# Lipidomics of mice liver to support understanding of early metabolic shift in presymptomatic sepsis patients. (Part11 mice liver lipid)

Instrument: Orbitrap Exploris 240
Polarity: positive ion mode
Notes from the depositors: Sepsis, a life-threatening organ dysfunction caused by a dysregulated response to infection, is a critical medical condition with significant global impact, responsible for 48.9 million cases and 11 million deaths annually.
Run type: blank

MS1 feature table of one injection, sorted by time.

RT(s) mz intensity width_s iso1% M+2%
1149 701.860 1.1e5 171 - -
1149 830.609 7.8e4 14 - -
1149 1101.314 6.8e4 18 - -
1149 1076.763 6.3e4 22 - -
1149 285.154 5.7e4 5 - -
1149 658.477 5.4e4 12 - -
1150 287.200 1.1e5 111 - -
1150 710.520 7.3e4 7 - -
1150 965.713 7.3e4 67 - -
1150 794.583 5.0e4 4 - -
1150 404.389 4.8e4 12 - -
1151 549.507 1.5e5 206 - -
1151 284.910 7.7e4 220 - -
1151 875.319 7.4e4 16 - -
1151 777.072 6.9e4 9 - -
1151 559.425 5.8e4 11 - -
1151 750.216 5.4e4 7 - -
1151 1071.792 5.4e4 9 - -
1151 659.514 4.9e4 9 - -
1151 565.567 5.5e4 15 - -
1151 699.515 5.2e4 7 - -
1151 775.066 4.7e4 4 - -
1152 585.109 6.5e4 5 145 -
1152 813.594 6.3e4 5 - -
1152 768.058 5.8e4 5 - -
1152 389.338 5.6e4 41 - -
1152 615.454 5.5e4 13 - -
1152 584.359 5.3e4 9 - -
1152 466.374 5.1e4 20 - -
1152 422.882 4.9e4 9 - -
1153 624.138 1.0e5 14 - -
1153 770.566 7.2e4 12 - -
1153 848.627 7.0e4 5 - -
1153 784.574 6.7e4 6 - -
1153 604.456 6.5e4 5 - -
1153 516.374 6.2e4 56 - -
1153 342.192 5.4e4 45 - -
1153 914.012 5.2e4 6 - -
1153 541.450 4.7e4 7 - -
1153 724.538 1.1e5 62 - -
1153 656.494 7.3e4 36 - -
1153 1014.750 7.0e4 28 - -
1153 439.382 6.5e4 36 - -
1153 631.393 6.2e4 24 - -
1153 573.441 6.1e4 11 - -
1153 553.459 6.0e4 7 - -
1153 786.702 5.3e4 8 - -
1153 352.246 4.6e4 8 - -
1154 214.090 1.4e5 376 - -
1154 714.527 7.9e4 20 - -
1154 972.721 6.7e4 22 - -
1154 208.891 4.9e4 6 - -
1155 817.942 1.1e5 66 - -
1155 776.573 1.1e5 12 - -
1155 464.374 1.0e5 219 - -
1155 740.883 8.1e4 23 - -
1155 670.242 6.7e4 19 - -
1155 565.855 6.6e4 31 - -
1155 329.005 6.5e4 33 - -
1155 746.556 5.9e4 11 - -
1155 464.431 5.8e4 36 - -
1155 909.555 5.6e4 20 - -
1155 717.523 5.3e4 7 - -
1155 736.039 5.0e4 6 - -
1155 682.516 7.5e4 6 - -
1155 1008.730 7.0e4 6 - -
1155 789.246 6.3e4 5 - -
1155 734.529 6.2e4 12 - -
1155 1129.835 5.6e4 3 - -
1155 436.261 5.4e4 5 - -
1156 985.729 9.1e4 165 - -
1156 777.234 8.7e4 6 - -
1156 220.003 5.8e4 26 - -
1156 490.870 5.0e4 4 - -
1156 262.050 4.8e4 4 - -
1157 835.618 9.7e4 37 - -
1157 742.548 5.2e4 5 - -
1157 654.332 1.0e5 301 - -
1157 820.602 9.0e4 20 - -
1157 934.680 7.0e4 9 - -
1157 463.130 5.9e4 15 - -
1157 797.585 5.8e4 4 - -
1157 1024.620 5.3e4 11 - -
1158 604.455 9.0e4 8 - -
1158 806.594 8.5e4 14 - -
1158 1040.632 8.1e4 111 - -
1158 769.897 7.6e4 6 - -
1158 521.830 6.4e4 33 - -
1158 809.592 5.7e4 7 - -
1158 499.816 5.6e4 5 - -
1158 491.309 5.3e4 9 - -
1159 755.553 8.6e4 9 - -
1159 738.043 8.5e4 5 - -
1159 543.842 6.5e4 13 - -
1159 685.204 5.7e4 17 - -
1159 665.460 5.6e4 20 - -
1159 208.891 5.2e4 3 - -
1159 767.562 9.6e4 18 - -
1159 711.398 9.4e4 181 - -
1159 1035.681 8.8e4 274 - -
1159 894.662 8.1e4 59 - -
1159 956.709 7.3e4 26 - -
1159 1159.355 6.6e4 7 - -
1159 786.575 5.6e4 6 - -
1159 792.575 5.5e4 5 - -
1159 808.593 5.4e4 5 - -
1159 484.348 5.2e4 7 - -
1160 719.538 7.3e4 7 - -
1160 823.601 6.7e4 4 - -
1160 813.596 6.4e4 3 - -
1160 607.959 6.2e4 14 - -
1160 675.508 5.4e4 9 - -
1160 385.178 5.0e4 15 - -
1160 726.534 1.0e5 4 - -
1160 777.234 6.7e4 8 - -
1160 659.480 6.2e4 9 - -
1160 832.608 6.0e4 9 - -
1160 905.661 5.6e4 7 - -
1160 762.821 5.2e4 8 - -
1160 1072.795 5.1e4 11 - -
1161 894.999 9.9e4 51 - -
1161 1090.739 8.9e4 226 - -
1161 798.925 6.5e4 12 - -
1161 992.069 6.4e4 5 - -
1161 520.395 4.8e4 4 - -
1162 578.437 9.6e4 3 60 -
1162 631.393 6.1e4 11 - -
1162 964.780 5.4e4 7 - -
1162 706.522 5.2e4 5 - -
1162 285.154 4.9e4 11 - -
1162 768.564 7.9e4 14 - -
1162 587.868 6.6e4 25 - -
1162 477.302 6.0e4 12 - -
1162 535.335 5.1e4 17 - -
1162 485.388 5.0e4 7 - -
1162 731.036 4.8e4 5 - -
1163 716.520 1.2e5 26 - -
1163 836.623 8.0e4 4 - -
1163 478.844 6.4e4 32 - -
1163 1100.812 6.2e4 20 - -
1163 1042.771 6.1e4 20 - -
1163 541.451 5.8e4 8 - -
1164 704.779 9.2e4 7 - -
1164 993.742 8.3e4 136 - -
1164 833.606 6.0e4 5 - -
1164 875.318 5.9e4 4 - -
1164 725.530 5.7e4 10 - -
1164 760.057 6.7e4 15 - -
1164 794.247 6.3e4 7 - -
1164 1021.701 5.8e4 26 - -
1164 1071.792 5.8e4 9 - -
1164 237.083 5.7e4 9 - -
1164 389.973 4.9e4 18 - -
1165 735.539 1.1e5 7 - -
1165 801.588 9.0e4 14 - -
1165 808.593 7.7e4 5 - -
1165 585.109 7.5e4 14 - -
1165 412.853 5.6e4 14 - -
1165 611.185 5.0e4 5 - -
1166 714.528 7.2e4 10 - -
1166 981.598 6.4e4 9 - -
1166 297.204 5.5e4 36 - -
1166 933.694 8.4e4 16 - -
1166 991.734 7.5e4 15 - -
1166 491.309 6.1e4 11 - -
1166 492.884 5.6e4 24 - -
1167 686.505 9.6e4 240 - -
1167 609.381 8.3e4 36 - -
1167 953.376 7.8e4 9 - -
1167 830.611 7.4e4 5 - -
1167 777.073 6.9e4 7 - -
1167 783.575 6.6e4 5 - -
1167 723.582 5.7e4 22 - -
1167 776.234 5.3e4 6 - -
1167 372.102 4.9e4 7 - -
1168 665.499 1.4e5 145 - -
1168 759.901 1.2e5 14 - -
1168 762.560 9.9e4 20 - -
1168 543.842 6.5e4 22 - -
1168 1034.823 6.5e4 27 - -
1168 672.527 6.3e4 17 - -
1168 298.347 5.6e4 9 - -
1168 673.415 5.2e4 7 - -
1168 480.426 5.1e4 17 - -
1168 825.106 5.0e4 6 - -
1168 914.347 1.1e5 14 - -
1168 779.577 1.1e5 15 - -
1168 749.548 9.4e4 56 - -
1168 229.180 7.2e4 45 - -
1168 1043.775 7.2e4 8 - -
1168 983.716 7.1e4 25 - -
1168 996.604 6.9e4 32 - -
1168 787.244 6.1e4 7 - -
1168 469.296 6.0e4 32 - -
1168 702.863 5.8e4 13 - -
1168 546.831 5.8e4 19 - -
1168 850.127 5.6e4 4 - -
1168 309.227 5.6e4 23 - -
1168 933.359 5.5e4 4 - -
1168 775.688 5.3e4 8 - -
